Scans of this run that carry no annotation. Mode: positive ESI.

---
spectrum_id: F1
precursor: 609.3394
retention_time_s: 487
m_z: [607.328, 609.340]
abundance: [53, 999]

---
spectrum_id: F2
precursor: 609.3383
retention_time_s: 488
m_z: [607.328, 609.339]
abundance: [53, 999]

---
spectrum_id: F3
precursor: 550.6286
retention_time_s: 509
m_z: [298.349, 550.628]
abundance: [37, 999]

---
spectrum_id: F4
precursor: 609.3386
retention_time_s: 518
m_z: [413.267, 607.331, 609.341]
abundance: [32, 30, 999]

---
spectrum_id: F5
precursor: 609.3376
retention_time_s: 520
m_z: [133.082, 609.340]
abundance: [36, 999]

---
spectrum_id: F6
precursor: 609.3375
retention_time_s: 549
m_z: [609.341]
abundance: [999]

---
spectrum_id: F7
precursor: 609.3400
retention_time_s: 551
m_z: [184.891, 609.339]
abundance: [33, 999]

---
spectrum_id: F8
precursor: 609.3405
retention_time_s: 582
m_z: [80.950, 184.888, 609.338]
abundance: [28, 33, 999]

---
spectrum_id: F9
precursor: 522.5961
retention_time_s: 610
m_z: [190.902, 522.600]
abundance: [50, 999]

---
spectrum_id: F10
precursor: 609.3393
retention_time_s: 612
m_z: [138.907, 609.341]
abundance: [21, 999]

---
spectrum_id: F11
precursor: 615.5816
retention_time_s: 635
m_z: [613.338, 615.580]
abundance: [125, 999]

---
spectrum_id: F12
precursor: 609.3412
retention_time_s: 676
m_z: [90.975, 216.921, 284.910, 607.321, 609.340]
abundance: [10, 16, 9, 17, 999]

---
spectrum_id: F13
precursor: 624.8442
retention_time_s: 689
m_z: [158.965, 216.920, 226.952, 393.975, 415.974, 475.996, 477.988, 540.005, 541.011, 558.019, 622.028, 623.032]
abundance: [29, 25, 26, 22, 28, 32, 49, 112, 23, 30, 999, 167]

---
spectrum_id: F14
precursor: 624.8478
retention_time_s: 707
m_z: [216.921, 226.952, 393.970, 455.988, 475.993, 477.986, 540.007, 558.015, 622.028, 623.033]
abundance: [39, 35, 20, 35, 27, 39, 127, 33, 999, 169]

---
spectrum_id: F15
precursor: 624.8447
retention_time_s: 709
m_z: [158.964, 216.924, 226.953, 331.956, 393.966, 455.989, 477.988, 540.007, 558.017, 622.030, 623.033]
abundance: [30, 28, 39, 21, 22, 23, 43, 109, 34, 999, 165]

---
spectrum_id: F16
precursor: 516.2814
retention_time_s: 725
m_z: [80.948, 90.978, 450.245, 516.284]
abundance: [55, 65, 71, 999]

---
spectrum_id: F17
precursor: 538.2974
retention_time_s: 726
m_z: [80.949, 90.976, 177.112, 206.896, 281.293, 282.282, 472.253, 536.611, 538.297]
abundance: [33, 31, 32, 38, 31, 52, 46, 117, 999]

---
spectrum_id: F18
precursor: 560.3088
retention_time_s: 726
m_z: [90.978, 158.967, 184.889, 188.103, 494.277, 494.773, 537.290, 557.295, 560.310]
abundance: [22, 28, 26, 23, 22, 50, 38, 27, 999]

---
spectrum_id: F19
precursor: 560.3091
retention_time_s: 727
m_z: [80.949, 177.114, 184.890, 226.953, 494.267, 537.289, 537.625, 537.954, 556.632, 560.309]
abundance: [25, 18, 37, 23, 19, 49, 30, 26, 19, 999]

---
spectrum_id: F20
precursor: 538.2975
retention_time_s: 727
m_z: [80.950, 133.090, 140.906, 144.078, 177.116, 282.280, 472.258, 536.612, 538.296]
abundance: [60, 44, 34, 39, 33, 72, 33, 33, 999]

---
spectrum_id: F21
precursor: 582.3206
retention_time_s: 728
m_z: [80.950, 133.087, 144.078, 158.965, 166.091, 177.113, 188.105, 516.283, 537.294, 537.625, 537.955, 566.989, 579.664, 580.312, 580.643, 580.814, 582.321]
abundance: [24, 35, 35, 17, 26, 19, 17, 38, 80, 18, 17, 20, 25, 57, 45, 19, 999]

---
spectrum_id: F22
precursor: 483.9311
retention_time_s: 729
m_z: [90.977, 133.084, 144.079, 177.115, 481.265, 482.270, 483.934]
abundance: [100, 79, 73, 164, 451, 150, 999]

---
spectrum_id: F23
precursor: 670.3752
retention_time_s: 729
m_z: [133.086, 144.078, 166.090, 177.113, 601.335, 601.669, 602.009, 617.841, 618.090, 625.340, 625.681, 626.006, 633.105, 636.345, 636.594, 640.099, 645.359, 645.697, 646.032, 646.362, 650.352, 650.858, 651.108, 651.359, 651.611, 654.863, 655.118, 668.698, 668.861, 670.373]
abundance: [232, 246, 192, 122, 168, 223, 122, 191, 155, 284, 171, 105, 147, 118, 104, 135, 454, 568, 423, 219, 132, 157, 154, 104, 153, 121, 152, 128, 327, 999]

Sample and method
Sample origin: Homo sapiens
MS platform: impact
Study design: Metabolomics of intestinal biopsies from people with inflammatory bowel disease (IBD), sampled at several time points. Runs include blanks, solvent tests, standard mixes and a pooled QC alongside the biopsy samples.
Material: intestinal biopsy
Clinical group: inflammatory bowel disease
Tags: IBD, Biopsy, GNPS, metabolomics
